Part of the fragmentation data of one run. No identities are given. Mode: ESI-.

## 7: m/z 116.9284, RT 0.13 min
"mass","RA"
"116.9284","100"
"100.9255","37"

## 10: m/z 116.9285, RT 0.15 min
"mass","RA"
"116.9289","100"
"100.9265","56"

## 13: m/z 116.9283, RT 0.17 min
"mass","RA"
"116.9289","100"

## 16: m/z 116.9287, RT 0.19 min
"mass","RA"
"116.9285","100"

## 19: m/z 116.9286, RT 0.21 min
"mass","RA"
"116.9288","100"
"100.9242","41"

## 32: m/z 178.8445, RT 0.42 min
"mass","RA"
"178.8446","100"
"100.9260","8"
"160.9623","5"

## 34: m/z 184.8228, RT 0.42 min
"mass","RA"
"184.8220","100"

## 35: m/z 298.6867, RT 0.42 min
"mass","RA"
"298.6850","100"
"225.8099","46"

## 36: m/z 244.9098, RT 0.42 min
"mass","RA"
"200.9198","100"

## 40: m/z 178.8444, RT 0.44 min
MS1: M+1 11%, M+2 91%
"mass","RA"
"178.8441","100"

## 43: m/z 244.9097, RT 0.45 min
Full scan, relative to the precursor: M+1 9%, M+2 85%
"mass","RA"
"200.9173","100"
"201.9226","64"
"164.8454","52"
"126.9050","39"
"202.9183","30"

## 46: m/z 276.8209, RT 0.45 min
"mass","RA"
"126.9040","100"
"150.9219","80"
"177.8697","39"
"179.8669","35"
"172.8442","26"
"194.9129","22"
"160.8406","20"
"170.8453","19"
"162.8397","17"
"177.8592","11"
"149.9112","11"
"214.8352","10"

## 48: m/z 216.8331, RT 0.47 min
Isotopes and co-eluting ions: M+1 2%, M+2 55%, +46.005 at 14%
"mass","RA"
"172.8431","100"
"174.8408","7"

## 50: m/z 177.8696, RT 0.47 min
"mass","RA"
"160.8436","100"

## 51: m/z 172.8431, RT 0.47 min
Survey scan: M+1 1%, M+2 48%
"mass","RA"
"172.8426","100"
"128.8932","24"
"157.9709","4"
"130.0978","2"

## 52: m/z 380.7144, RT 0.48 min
"mass","RA"
"126.9048","100"
"380.7147","42"
"182.8253","13"
"184.8241","7"

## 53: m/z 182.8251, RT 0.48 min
"mass","RA"
"182.8252","100"

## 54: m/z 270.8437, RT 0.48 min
"mass","RA"
"144.9297","100"
"146.9273","83"
"190.9172","69"
"188.9195","56"
"126.9053","40"
"148.9240","14"
"192.9151","13"
"270.8436","13"
"250.8848","10"
"145.9337","7"
"189.9223","6"
"175.8687","5"
"268.8471","4"
"193.9190","3"

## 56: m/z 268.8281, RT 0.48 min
"mass","RA"
"144.9294","100"
"188.9196","74"
"146.9273","46"
"126.9050","40"
"190.9172","25"
"250.8826","7"
"224.8362","5"
"189.9227","5"
"145.9326","4"

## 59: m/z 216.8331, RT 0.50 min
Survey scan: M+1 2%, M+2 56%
"mass","RA"
"172.8431","100"
"174.8412","8"

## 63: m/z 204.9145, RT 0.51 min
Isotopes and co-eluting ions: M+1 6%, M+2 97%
"mass","RA"
"204.9148","100"

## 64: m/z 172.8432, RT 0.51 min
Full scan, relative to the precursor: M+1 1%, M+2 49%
"mass","RA"
"172.8436","100"
"128.8936","16"
"155.9514","2"
"126.8954","2"

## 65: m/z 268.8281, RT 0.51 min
"mass","RA"
"144.9296","100"
"126.9050","53"
"188.9200","46"
"146.9272","44"
"190.9171","22"
"250.8867","10"
"145.9321","9"
"268.8304","7"
"224.8392","4"
"189.9225","3"

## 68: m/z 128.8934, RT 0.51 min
"mass","RA"
"126.9051","100"

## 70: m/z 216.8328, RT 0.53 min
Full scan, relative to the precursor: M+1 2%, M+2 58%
"mass","RA"
"172.8432","100"
"174.8411","7"

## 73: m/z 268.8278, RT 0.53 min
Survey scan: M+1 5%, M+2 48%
"mass","RA"
"126.9051","100"
"144.9296","85"
"188.9184","35"
"142.9144","33"
"144.9141","12"

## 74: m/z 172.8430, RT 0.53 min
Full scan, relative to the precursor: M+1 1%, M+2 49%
"mass","RA"
"172.8437","100"
"128.8921","12"
"105.7785","5"
"121.0982","3"

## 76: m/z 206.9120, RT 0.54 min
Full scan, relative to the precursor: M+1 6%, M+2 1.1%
"mass","RA"
"206.9123","100"

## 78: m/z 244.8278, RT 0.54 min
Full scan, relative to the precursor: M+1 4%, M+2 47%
"mass","RA"
"172.8442","100"

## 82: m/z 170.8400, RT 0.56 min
"mass","RA"
"126.8952","100"

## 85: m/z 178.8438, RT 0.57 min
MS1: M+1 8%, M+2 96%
"mass","RA"
"178.8443","100"
"178.9122","16"

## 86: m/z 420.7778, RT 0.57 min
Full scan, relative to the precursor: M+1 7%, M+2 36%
"mass","RA"
"222.9037","100"
"294.6890","96"
"124.9885","95"
"223.8594","91"
"226.8276","86"
"180.8262","68"

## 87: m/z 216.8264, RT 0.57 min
"mass","RA"
"172.8430","100"
"174.8405","8"

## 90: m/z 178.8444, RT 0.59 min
"mass","RA"
"178.8446","100"
"100.9257","11"

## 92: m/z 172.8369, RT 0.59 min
"mass","RA"
"128.8941","100"

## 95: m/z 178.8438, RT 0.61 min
"mass","RA"
"178.8443","100"

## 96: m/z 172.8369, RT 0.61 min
"mass","RA"
"128.8935","100"

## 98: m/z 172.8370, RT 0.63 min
"mass","RA"
"128.8979","100"

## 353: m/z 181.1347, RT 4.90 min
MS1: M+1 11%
"mass","RA"
"181.1584","100"

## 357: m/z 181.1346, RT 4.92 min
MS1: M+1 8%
"mass","RA"
"166.0623","100"

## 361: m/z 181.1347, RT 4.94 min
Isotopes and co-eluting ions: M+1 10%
"mass","RA"
"180.8431","100"

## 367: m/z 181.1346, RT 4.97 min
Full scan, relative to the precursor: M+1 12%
"mass","RA"
"100.9262","100"

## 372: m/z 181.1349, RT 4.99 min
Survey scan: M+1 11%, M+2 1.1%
"mass","RA"
"180.8432","100"

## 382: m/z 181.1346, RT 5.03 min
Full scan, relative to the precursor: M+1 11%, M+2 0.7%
"mass","RA"
"180.8432","100"

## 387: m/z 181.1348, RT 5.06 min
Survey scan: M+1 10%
"mass","RA"
"180.8433","100"

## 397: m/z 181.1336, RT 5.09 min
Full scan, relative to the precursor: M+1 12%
"mass","RA"
"180.8391","100"

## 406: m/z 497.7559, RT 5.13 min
"mass","RA"
"114.9848","100"
"280.9084","25"
"113.9883","20"
"164.9193","16"
"282.9102","15"
"279.9135","10"
"166.9176","7"
"200.9863","6"
"281.9152","5"
"129.0009","4"
"208.9240","4"
"199.9912","4"
"128.0035","3"

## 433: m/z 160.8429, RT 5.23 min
"mass","RA"
"160.8454","100"

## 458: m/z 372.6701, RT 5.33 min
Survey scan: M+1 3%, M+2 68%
"mass","RA"
"160.8434","100"
"158.8454","45"
"162.8402","40"

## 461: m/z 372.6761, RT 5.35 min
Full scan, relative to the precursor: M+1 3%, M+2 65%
"mass","RA"
"160.8436","100"
"162.8395","23"
"158.8457","17"
"310.8766","6"
"288.8821","5"
"240.7529","5"

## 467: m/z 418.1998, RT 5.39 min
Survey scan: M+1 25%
"mass","RA"
"190.1009","100"
"418.1973","83"
"190.0927","37"
"148.0627","23"
"220.1460","21"
"163.0891","19"

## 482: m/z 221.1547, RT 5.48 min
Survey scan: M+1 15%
"mass","RA"
"221.1530","100"

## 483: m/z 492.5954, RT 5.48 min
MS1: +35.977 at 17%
"mass","RA"
"101.5802","100"

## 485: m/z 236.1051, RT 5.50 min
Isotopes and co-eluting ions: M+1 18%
"mass","RA"
"192.1127","100"

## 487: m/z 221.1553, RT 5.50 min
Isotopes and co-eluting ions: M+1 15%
"mass","RA"
"221.1555","100"
"156.9426","50"

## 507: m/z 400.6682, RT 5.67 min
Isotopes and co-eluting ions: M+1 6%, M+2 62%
"mass","RA"
"294.8993","100"

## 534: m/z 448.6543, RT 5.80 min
"mass","RA"
"126.9051","100"
"160.8436","14"

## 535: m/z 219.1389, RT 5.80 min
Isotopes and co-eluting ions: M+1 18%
"mass","RA"
"219.1369","100"

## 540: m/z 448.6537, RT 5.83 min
"mass","RA"
"126.9053","100"
"158.8448","7"
"242.8345","3"
"376.8678","3"

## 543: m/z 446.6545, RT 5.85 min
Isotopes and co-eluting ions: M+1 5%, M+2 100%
"mass","RA"
"126.9054","100"

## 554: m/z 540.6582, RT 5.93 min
"mass","RA"
"470.6726","100"
"468.6714","49"
"467.6790","27"
"469.6772","25"
"540.6608","20"
"500.8196","11"
"126.9035","9"
"362.7447","8"

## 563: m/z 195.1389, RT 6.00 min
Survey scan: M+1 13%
"mass","RA"
"176.8953","100"
"195.1381","85"

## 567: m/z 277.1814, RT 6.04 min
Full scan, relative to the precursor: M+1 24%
"mass","RA"
"277.1780","100"
"205.1587","65"

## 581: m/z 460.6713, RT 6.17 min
"mass","RA"
"355.7294","100"

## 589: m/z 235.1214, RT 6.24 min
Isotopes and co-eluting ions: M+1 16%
"mass","RA"
"177.0918","100"
"208.1349","54"
"235.1230","54"
"220.0984","44"

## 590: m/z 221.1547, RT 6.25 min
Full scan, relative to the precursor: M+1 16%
"mass","RA"
"221.1549","100"

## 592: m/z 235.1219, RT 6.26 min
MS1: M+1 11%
"mass","RA"
"220.0984","100"
"235.1208","100"
"177.0920","98"
"216.8634","57"
"207.1412","46"

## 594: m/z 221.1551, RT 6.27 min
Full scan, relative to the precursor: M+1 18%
"mass","RA"
"221.1548","100"
"156.9417","25"
"182.9221","23"

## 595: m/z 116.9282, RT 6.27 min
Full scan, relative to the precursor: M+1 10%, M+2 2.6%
"mass","RA"
"116.9285","100"
"100.9257","31"

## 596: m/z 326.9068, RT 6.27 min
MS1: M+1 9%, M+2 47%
"mass","RA"
"172.8436","100"

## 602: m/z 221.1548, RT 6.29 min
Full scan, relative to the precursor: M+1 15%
"mass","RA"
"221.1547","100"
"182.9200","71"

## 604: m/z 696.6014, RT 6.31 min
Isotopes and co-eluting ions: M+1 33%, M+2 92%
"mass","RA"
"478.7616","100"
"312.8356","91"
"480.7590","79"
"311.8376","56"
"479.7638","41"
"477.7620","32"
"310.8375","30"
"313.8361","28"
"476.7607","17"
"314.8304","13"
"126.9046","11"
"481.7674","10"
"164.9207","7"
"309.8425","6"

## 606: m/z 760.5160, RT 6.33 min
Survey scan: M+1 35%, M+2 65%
"mass","RA"
"460.7516","100"
"462.7485","88"
"463.7546","37"
"461.7543","33"
"458.7486","32"
"126.9044","31"
"312.8374","28"
"464.7458","21"
"332.8389","21"
"206.9121","18"
"760.5125","18"
"438.6763","16"
"530.6780","15"
"330.8462","15"

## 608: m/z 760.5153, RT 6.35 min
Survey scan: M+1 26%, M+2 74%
"mass","RA"
"462.7509","100"
"460.7481","94"
"464.7463","39"
"461.7497","29"
"463.7610","27"
"459.7544","26"
"760.5195","21"
"126.9065","19"
"680.5917","17"
"332.8456","14"
"462.8180","14"

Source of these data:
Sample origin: Asparagopsis taxiformis
Mass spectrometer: Bruker timsTOF
Preparation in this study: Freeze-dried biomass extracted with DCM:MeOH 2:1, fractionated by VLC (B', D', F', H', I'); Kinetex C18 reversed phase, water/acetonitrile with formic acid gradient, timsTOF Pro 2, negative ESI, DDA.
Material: gametophyte thalli
Time: Winter
Sampling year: 2021
Sample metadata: temp: 20; month: 12
Study: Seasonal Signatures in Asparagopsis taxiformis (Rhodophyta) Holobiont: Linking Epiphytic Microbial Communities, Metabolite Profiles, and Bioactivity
